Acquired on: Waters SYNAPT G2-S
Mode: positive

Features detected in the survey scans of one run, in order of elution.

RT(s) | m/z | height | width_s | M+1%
868 | 731.538 | 3.5e2 | 4 | -
868 | 218.157 | 3.2e2 | 3 | -
869 | 735.550 | 2.9e2 | 3 | -
869 | 281.053 | 2.9e2 | 3 | -
869 | 684.215 | 3.2e2 | 11 | -
869 | 745.545 | 2.7e2 | 9 | -
869 | 165.080 | 2.6e2 | 2 | -
869 | 219.139 | 2.3e2 | 3 | -
870 | 242.928 | 5.6e2 | 10 | -
870 | 232.815 | 4.8e2 | 7 | -
870 | 621.387 | 4.7e2 | 12 | -
870 | 733.542 | 4.5e2 | 5 | -
870 | 378.906 | 4.2e2 | 8 | -
870 | 694.044 | 3.7e2 | 15 | -
870 | 90.977 | 3.7e2 | 6 | -
870 | 614.462 | 3.7e2 | 8 | -
870 | 125.083 | 3.7e2 | 6 | -
870 | 627.233 | 3.5e2 | 7 | -
870 | 371.108 | 2.9e2 | 3 | -
870 | 215.131 | 2.5e2 | 7 | -
870 | 483.375 | 2.4e2 | 3 | -
870 | 721.535 | 4.4e2 | 2 | -
870 | 226.954 | 3.2e2 | 6 | -
870 | 187.100 | 3.0e2 | 14 | -
870 | 351.104 | 2.7e2 | 3 | -
870 | 135.068 | 2.5e2 | 6 | -
870 | 195.123 | 2.4e2 | 4 | -
870 | 173.082 | 3.5e2 | 9 | -
870 | 675.525 | 3.3e2 | 4 | -
870 | 125.072 | 3.1e2 | 6 | -
870 | 317.053 | 3.1e2 | 12 | -
870 | 191.130 | 2.8e2 | 2 | -
870 | 174.080 | 2.6e2 | 5 | -
870 | 169.147 | 2.5e2 | 9 | -
871 | 719.544 | 5.2e2 | 6 | -
871 | 526.401 | 2.7e2 | 7 | -
871 | 215.107 | 2.6e2 | 4 | -
871 | 773.534 | 2.5e2 | 7 | -
871 | 689.541 | 2.3e2 | 3 | -
871 | 451.181 | 4.7e2 | 20 | -
871 | 413.276 | 3.1e2 | 5 | -
871 | 170.098 | 3.0e2 | 9 | -
871 | 689.505 | 2.5e2 | 4 | -
871 | 747.545 | 2.5e2 | 3 | -
872 | 489.222 | 5.8e2 | 5 | -
872 | 118.066 | 4.8e2 | 10 | -
872 | 137.084 | 4.7e2 | 9 | -
872 | 550.637 | 3.9e2 | 7 | -
872 | 903.754 | 3.3e2 | 4 | -
872 | 164.095 | 3.0e2 | 5 | -
872 | 181.147 | 2.8e2 | 4 | -
872 | 167.095 | 2.6e2 | 10 | -
872 | 371.234 | 2.5e2 | 10 | -
873 | 413.272 | 4.5e2 | 2 | -
873 | 194.120 | 4.3e2 | 6 | -
873 | 365.111 | 3.4e2 | 4 | -
873 | 146.982 | 3.3e2 | 42 | -
873 | 411.147 | 2.9e2 | 3 | -
873 | 162.104 | 4.0e2 | 8 | -
873 | 216.128 | 3.0e2 | 6 | -
873 | 231.138 | 3.6e2 | 8 | -
873 | 627.228 | 3.1e2 | 5 | -
873 | 118.087 | 2.9e2 | 7 | -
873 | 120.057 | 2.5e2 | 5 | -
873 | 107.061 | 2.4e2 | 6 | -
874 | 194.143 | 5.8e2 | 4 | -
874 | 321.320 | 5.5e2 | 6 | -
874 | 191.132 | 3.7e2 | 5 | -
874 | 235.171 | 3.5e2 | 8 | -
874 | 133.064 | 3.4e2 | 3 | -
874 | 156.042 | 3.0e2 | 4 | -
874 | 754.608 | 2.6e2 | 5 | -
874 | 206.142 | 2.5e2 | 10 | -
874 | 133.065 | 3.9e2 | 10 | -
874 | 577.960 | 2.6e2 | 4 | -
874 | 139.099 | 2.6e2 | 9 | -
874 | 947.757 | 2.6e2 | 1 | -
874 | 191.146 | 4.4e2 | 4 | -
874 | 245.885 | 3.8e2 | 4 | -
874 | 431.346 | 3.5e2 | 4 | -
874 | 282.282 | 3.2e2 | 2 | -
874 | 156.044 | 3.1e2 | 9 | -
874 | 272.882 | 2.5e2 | 8 | -
875 | 613.068 | 3.3e2 | 11 | -
875 | 164.120 | 2.9e2 | 6 | -
875 | 635.296 | 2.8e2 | 5 | -
875 | 78.999 | 4.3e2 | 4 | -
875 | 114.104 | 2.9e2 | 15 | -
876 | 248.866 | 5.0e2 | 7 | -
876 | 313.909 | 4.4e2 | 4 | -
876 | 143.960 | 4.4e2 | 7 | -
876 | 125.964 | 4.1e2 | 6 | -
876 | 591.269 | 3.7e2 | 7 | -
876 | 100.511 | 3.6e2 | 7 | -
877 | 97.954 | 6.0e2 | 4 | -
877 | 90.508 | 5.3e2 | 6 | -
877 | 245.926 | 4.8e2 | 4 | -
877 | 140.989 | 4.7e2 | 6 | -
877 | 128.959 | 3.6e2 | 3 | -
877 | 384.819 | 3.5e2 | 6 | -
